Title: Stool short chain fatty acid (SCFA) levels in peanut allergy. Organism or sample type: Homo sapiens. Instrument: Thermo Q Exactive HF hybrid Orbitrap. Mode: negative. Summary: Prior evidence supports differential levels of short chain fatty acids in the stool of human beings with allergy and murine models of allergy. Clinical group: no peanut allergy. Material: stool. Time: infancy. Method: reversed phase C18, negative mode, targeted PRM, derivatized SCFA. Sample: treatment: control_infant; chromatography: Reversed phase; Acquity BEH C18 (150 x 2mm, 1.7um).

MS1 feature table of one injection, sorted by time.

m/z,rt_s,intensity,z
358.1415,465,5.3e3,-
352.9124,465,4.9e3,-
334.0660,465,6.3e3,-
287.0446,465,5.5e3,-
267.0817,466,1.8e4,-
265.8510,466,1.4e4,-
171.8312,466,7.3e3,-
430.8612,466,5.3e3,-
221.0758,466,1.2e4,-
362.9691,466,7.8e3,-
283.0686,466,7.1e3,-
364.9670,466,5.3e3,-
300.0627,466,1.1e4,-
302.0551,466,5.4e3,-
359.1001,466,8.9e3,-
192.0660,466,6.5e3,-
355.1589,466,5.1e3,-
171.1019,467,1.2e4,-
160.9146,467,7.2e3,-
182.9879,468,1.4e4,-
257.8192,468,9.0e3,-
384.8848,468,5.8e3,-
344.1257,468,5.6e3,-
230.7661,468,5.3e3,-
193.0500,468,2.5e4,-
216.9368,468,1.5e4,-
174.9964,468,1.4e4,-
165.8936,468,7.5e3,-
411.8551,468,6.1e3,-
295.8819,468,5.1e3,-
237.9244,468,5.1e3,-
168.8355,468,4.7e3,-
207.9841,468,4.7e3,-
261.0381,468,7.9e3,-
166.9425,468,5.1e3,-
237.8974,468,5.9e3,-
235.9904,469,9.5e3,-
239.1287,469,4.9e3,-
205.0114,469,4.8e3,-
468.8970,469,5.6e3,-
257.1395,469,1.0e4,-
289.0931,469,9.8e3,-
180.9300,470,7.4e3,-
263.8895,470,5.1e3,-
349.1156,470,1.3e4,-
385.1694,470,7.7e3,-
185.9682,470,7.5e3,-
333.9138,470,4.8e3,-
171.8310,470,6.3e3,-
244.8974,471,4.8e3,-
189.9205,471,7.2e3,-
156.9149,471,5.4e3,-
252.0989,471,1.5e4,-
329.1066,471,1.4e4,-
235.8595,471,5.2e3,-
313.1118,471,5.1e3,-
297.0803,472,1.2e4,-
230.8997,472,1.2e4,-
241.1081,472,6.2e3,-
168.9194,472,5.4e3,-
154.9456,472,4.9e3,-
341.1429,472,2.2e4,-
182.8994,472,1.2e4,-
365.8893,472,6.0e3,-
271.1190,472,5.3e3,-
362.9027,472,4.7e3,-
334.0683,472,7.5e3,-
212.0196,472,5.2e3,-
180.9293,474,7.6e3,-
187.0606,474,5.1e3,-
171.8313,474,7.3e3,-
306.9378,474,4.9e3,-
197.9226,474,1.8e4,-
343.0899,474,1.3e4,-
339.1272,474,8.3e3,-
360.8580,474,5.1e3,-
316.0707,474,8.8e3,-
358.1415,474,7.9e3,-
364.8780,474,7.1e3,-
390.8747,474,6.7e3,-
168.0294,475,9.1e3,-
187.8882,475,5.5e3,-
305.1257,475,2.1e4,-
322.8870,475,1.2e4,-
273.0632,475,1.1e4,-
344.1257,475,7.0e3,-
384.8848,475,6.1e3,-
395.1148,475,5.9e3,-
168.8355,475,5.5e3,-
202.9179,475,4.8e3,-
229.1443,475,1.1e4,-
432.8656,475,5.3e3,-
267.8870,475,5.2e3,-
433.8370,475,4.9e3,-
223.0949,476,2.0e4,-
174.9142,476,1.4e4,-
254.9057,476,6.7e3,-
315.8640,476,4.8e3,-
247.0837,476,7.9e3,-
293.0894,476,7.2e3,-
